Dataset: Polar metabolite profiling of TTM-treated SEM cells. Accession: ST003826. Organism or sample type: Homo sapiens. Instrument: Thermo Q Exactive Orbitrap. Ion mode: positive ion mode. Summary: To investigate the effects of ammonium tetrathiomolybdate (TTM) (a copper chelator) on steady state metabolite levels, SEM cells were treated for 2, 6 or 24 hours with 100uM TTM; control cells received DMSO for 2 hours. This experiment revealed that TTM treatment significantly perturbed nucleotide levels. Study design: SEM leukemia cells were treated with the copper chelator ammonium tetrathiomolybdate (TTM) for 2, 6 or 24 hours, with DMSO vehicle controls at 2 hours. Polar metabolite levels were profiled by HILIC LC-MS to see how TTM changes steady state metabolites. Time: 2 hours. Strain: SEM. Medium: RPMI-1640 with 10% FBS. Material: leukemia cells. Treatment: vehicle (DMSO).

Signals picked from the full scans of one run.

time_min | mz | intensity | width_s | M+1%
6.58 | 342.082 | 1.5e5 | 24 | -
6.58 | 402.104 | 1.5e5 | 7 | -
6.58 | 346.125 | 1.4e5 | 16 | -
6.58 | 244.191 | 1.4e5 | 40 | -
6.58 | 408.115 | 1.4e5 | 10 | -
6.58 | 285.072 | 1.4e5 | 38 | -
6.58 | 321.130 | 1.4e5 | 49 | -
6.58 | 236.077 | 1.3e5 | 5 | -
6.58 | 359.109 | 1.3e5 | 13 | -
6.58 | 414.104 | 1.2e5 | 9 | -
6.58 | 368.099 | 1.2e5 | 7 | -
6.58 | 287.077 | 1.2e5 | 7 | -
6.60 | 311.088 | 7.5e5 | 9 | -
6.60 | 166.062 | 7.3e5 | 9 | -
6.60 | 242.066 | 7.3e5 | 10 | -
6.60 | 203.140 | 7.0e5 | 20 | -
6.60 | 166.050 | 3.8e5 | 10 | -
6.60 | 315.119 | 3.8e5 | 25 | -
6.60 | 113.035 | 3.2e5 | 8 | -
6.60 | 108.045 | 2.9e5 | 9 | -
6.60 | 341.099 | 2.0e5 | 25 | -
6.60 | 287.088 | 2.0e5 | 32 | -
6.60 | 331.066 | 1.9e5 | 34 | -
6.60 | 327.070 | 1.8e5 | 15 | -
6.60 | 242.103 | 1.6e5 | 14 | -
6.60 | 240.051 | 1.5e5 | 16 | -
6.60 | 390.104 | 1.4e5 | 23 | -
6.60 | 110.060 | 1.3e5 | 15 | -
6.60 | 190.050 | 1.3e5 | 65 | -
6.60 | 208.061 | 1.2e5 | 27 | -
6.60 | 182.082 | 1.1e5 | 20 | -
6.62 | 241.083 | 8.1e5 | 15 | -
6.62 | 190.108 | 7.1e5 | 25 | -
6.62 | 158.045 | 6.8e5 | 15 | -
6.62 | 248.113 | 6.2e5 | 29 | -
6.62 | 205.119 | 3.8e5 | 12 | -
6.62 | 240.087 | 3.3e5 | 22 | -
6.62 | 258.109 | 2.8e5 | 13 | -
6.62 | 312.093 | 2.7e5 | 17 | -
6.62 | 184.109 | 2.6e5 | 55 | -
6.62 | 223.072 | 2.6e5 | 14 | -
6.62 | 130.087 | 2.0e5 | 21 | -
6.62 | 359.060 | 2.0e5 | 14 | -
6.62 | 252.087 | 1.7e5 | 14 | -
6.62 | 216.098 | 1.6e5 | 14 | -
6.62 | 345.082 | 1.5e5 | 23 | -
6.62 | 114.067 | 1.3e5 | 5 | -
6.62 | 318.082 | 1.3e5 | 6 | -
6.62 | 378.104 | 1.3e5 | 28 | -
6.64 | 127.051 | 8.9e5 | 15 | -
6.64 | 305.087 | 6.1e5 | 10 | -
6.64 | 142.098 | 6.1e5 | 24 | -
6.64 | 118.123 | 5.3e5 | 28 | -
6.64 | 109.040 | 4.9e5 | 12 | -
6.64 | 424.146 | 3.3e5 | 13 | -
6.64 | 148.097 | 3.2e5 | 17 | -
6.64 | 266.078 | 2.9e5 | 9 | -
6.64 | 354.104 | 2.6e5 | 15 | -
6.64 | 134.082 | 2.2e5 | 37 | -
6.64 | 261.145 | 2.2e5 | 15 | -
6.64 | 299.088 | 2.2e5 | 18 | -
6.64 | 326.088 | 2.0e5 | 36 | -
6.64 | 284.197 | 1.9e5 | 31 | -
6.64 | 560.000 | 1.8e5 | 14 | -
6.64 | 182.045 | 1.8e5 | 9 | -
6.64 | 388.125 | 1.7e5 | 18 | -
6.64 | 282.061 | 1.7e5 | 25 | -
6.64 | 363.141 | 1.7e5 | 8 | -
6.64 | 258.062 | 1.7e5 | 16 | -
6.64 | 290.124 | 1.7e5 | 85 | -
6.66 | 350.145 | 2.1e5 | 14 | -
6.66 | 241.094 | 1.6e5 | 9 | -
6.68 | 121.040 | 9.4e5 | 15 | -
6.68 | 195.077 | 4.4e5 | 31 | -
6.68 | 200.092 | 3.6e5 | 18 | -
6.68 | 156.150 | 3.0e5 | 224 | -
6.68 | 157.068 | 1.5e5 | 12 | -
6.68 | 185.185 | 1.4e5 | 46 | -
6.70 | 285.109 | 8.0e5 | 25 | -
6.70 | 161.093 | 8.0e5 | 28 | -
6.70 | 190.083 | 2.3e5 | 15 | -
6.70 | 324.130 | 1.5e5 | 25 | -
6.70 | 428.277 | 1.2e5 | 17 | -
6.72 | 230.114 | 1.4e5 | 34 | -
6.72 | 198.150 | 9.8e4 | 8 | -
6.74 | 195.038 | 8.5e5 | 16 | -
6.74 | 139.087 | 8.3e5 | 16 | -
6.74 | 441.272 | 3.0e5 | 58 | -
6.74 | 296.077 | 2.4e5 | 27 | -
6.74 | 366.140 | 1.7e5 | 32 | -
6.74 | 211.012 | 1.6e5 | 12 | -
6.74 | 380.338 | 1.4e5 | 38 | -
6.74 | 297.193 | 1.2e5 | 23 | -
6.74 | 321.110 | 1.0e5 | 10 | -
6.74 | 312.072 | 9.0e4 | 8 | -
6.76 | 90.092 | 7.4e5 | 20 | -
6.76 | 196.061 | 6.9e5 | 29 | -
6.76 | 444.381 | 4.2e5 | 274 | -
6.76 | 322.125 | 3.5e5 | 16 | -
6.76 | 156.139 | 2.6e5 | 82 | -
6.76 | 187.108 | 2.5e5 | 22 | -
6.76 | 182.049 | 2.1e5 | 12 | -
6.76 | 151.080 | 2.0e5 | 23 | -
6.76 | 272.125 | 1.7e5 | 34 | -
6.76 | 277.104 | 1.7e5 | 23 | -
6.76 | 136.022 | 1.6e5 | 55 | -
6.76 | 136.061 | 1.5e5 | 22 | -
6.76 | 215.075 | 1.5e5 | 8 | -
6.76 | 171.041 | 1.4e5 | 12 | -
6.76 | 197.056 | 1.4e5 | 32 | -
6.76 | 172.109 | 1.2e5 | 27 | -
6.78 | 213.124 | 2.3e5 | 42 | -
6.78 | 361.077 | 2.0e5 | 35 | -
6.78 | 440.945 | 1.9e5 | 30 | -
6.78 | 193.061 | 1.5e5 | 20 | -
6.78 | 158.058 | 1.4e5 | 14 | -
6.78 | 349.142 | 1.2e5 | 7 | -
6.78 | 120.070 | 1.1e5 | 9 | -
6.78 | 286.112 | 1.1e5 | 9 | -
6.78 | 360.130 | 1.0e5 | 12 | -
6.80 | 114.055 | 5.9e5 | 30 | -
6.80 | 179.044 | 2.2e5 | 25 | -
6.80 | 276.119 | 1.9e5 | 23 | -
6.80 | 192.051 | 1.8e5 | 8 | -
6.80 | 118.050 | 1.7e5 | 31 | -
6.80 | 260.124 | 1.4e5 | 24 | -
6.80 | 396.087 | 1.4e5 | 22 | -
6.80 | 275.088 | 1.4e5 | 10 | -
6.80 | 109.102 | 1.1e5 | 10 | -
6.80 | 241.130 | 1.1e5 | 7 | -
6.80 | 192.107 | 9.6e4 | 8 | -
6.82 | 72.081 | 8.9e5 | 23 | -
6.82 | 290.135 | 2.0e5 | 15 | -
6.82 | 228.099 | 1.7e5 | 35 | -
6.82 | 222.117 | 1.3e5 | 19 | -
6.82 | 296.149 | 1.3e5 | 8 | -
6.82 | 120.062 | 1.2e5 | 14 | -
6.82 | 281.114 | 9.4e4 | 16 | -
6.83 | 77.091 | 9.5e5 | 15 | -
6.83 | 215.114 | 2.4e5 | 14 | -
6.83 | 216.051 | 1.7e5 | 24 | -
6.83 | 85.029 | 1.6e5 | 22 | -
6.83 | 189.124 | 1.4e5 | 10 | -
6.85 | 194.067 | 3.4e5 | 12 | -
6.85 | 123.097 | 1.3e5 | 9 | -
6.85 | 238.093 | 1.1e5 | 9 | -
6.85 | 122.070 | 1.0e5 | 9 | -
6.87 | 95.061 | 4.6e5 | 20 | -
6.87 | 210.077 | 3.3e5 | 37 | -
6.87 | 103.039 | 2.4e5 | 22 | -
6.87 | 285.120 | 2.3e5 | 15 | -
6.87 | 238.129 | 2.2e5 | 15 | -
6.87 | 117.114 | 2.0e5 | 28 | -
6.87 | 235.072 | 1.0e5 | 13 | -
6.89 | 277.137 | 6.9e5 | 14 | -
6.89 | 272.088 | 6.3e5 | 17 | -
6.89 | 128.035 | 3.6e5 | 15 | -
6.89 | 262.112 | 2.1e5 | 51 | -
6.89 | 315.093 | 1.3e5 | 12 | -
6.89 | 218.086 | 1.1e5 | 16 | -
6.91 | 247.101 | 2.5e5 | 36 | -
6.91 | 213.060 | 1.9e5 | 10 | -
6.91 | 254.114 | 1.1e5 | 10 | -
6.91 | 169.170 | 1.1e5 | 19 | -
6.91 | 281.141 | 9.9e4 | 10 | -
6.93 | 116.107 | 1.9e5 | 32 | -
6.93 | 347.146 | 1.8e5 | 80 | -
6.95 | 299.119 | 6.0e5 | 15 | -
6.95 | 186.124 | 1.5e5 | 34 | -
6.95 | 170.082 | 9.9e4 | 9 | -
6.95 | 242.103 | 9.7e4 | 8 | -
6.97 | 158.166 | 4.9e5 | 211 | -
6.97 | 157.134 | 3.2e5 | 164 | -
6.97 | 156.102 | 3.1e5 | 17 | -
6.97 | 336.177 | 2.4e5 | 12 | -
6.97 | 220.130 | 1.7e5 | 10 | -
6.97 | 394.354 | 1.4e5 | 18 | -
6.97 | 424.364 | 1.2e5 | 30 | -
6.97 | 173.067 | 1.2e5 | 13 | -
6.99 | 215.067 | 5.7e5 | 28 | -
6.99 | 191.165 | 2.4e5 | 106 | -
6.99 | 190.050 | 1.4e5 | 7 | -
6.99 | 117.139 | 1.2e5 | 27 | -
6.99 | 146.166 | 1.2e5 | 13 | -
6.99 | 324.093 | 1.2e5 | 12 | -
6.99 | 388.125 | 1.0e5 | 8 | -
6.99 | 196.127 | 9.9e4 | 9 | -
7.01 | 124.087 | 8.9e5 | 586 | -
7.01 | 137.035 | 4.9e5 | 16 | -
7.01 | 230.086 | 3.7e5 | 13 | -
7.01 | 271.141 | 3.2e5 | 13 | -
7.01 | 155.011 | 2.4e5 | 14 | -
7.01 | 106.087 | 1.4e5 | 21 | -
7.03 | 144.139 | 2.4e5 | 96 | -
7.03 | 161.056 | 1.4e5 | 5 | -
7.03 | 378.141 | 1.3e5 | 8 | -
7.03 | 156.049 | 1.2e5 | 7 | -
7.03 | 413.023 | 1.1e5 | 22 | -
7.03 | 277.104 | 9.3e4 | 7 | -
7.05 | 300.120 | 1.6e5 | 39 | -
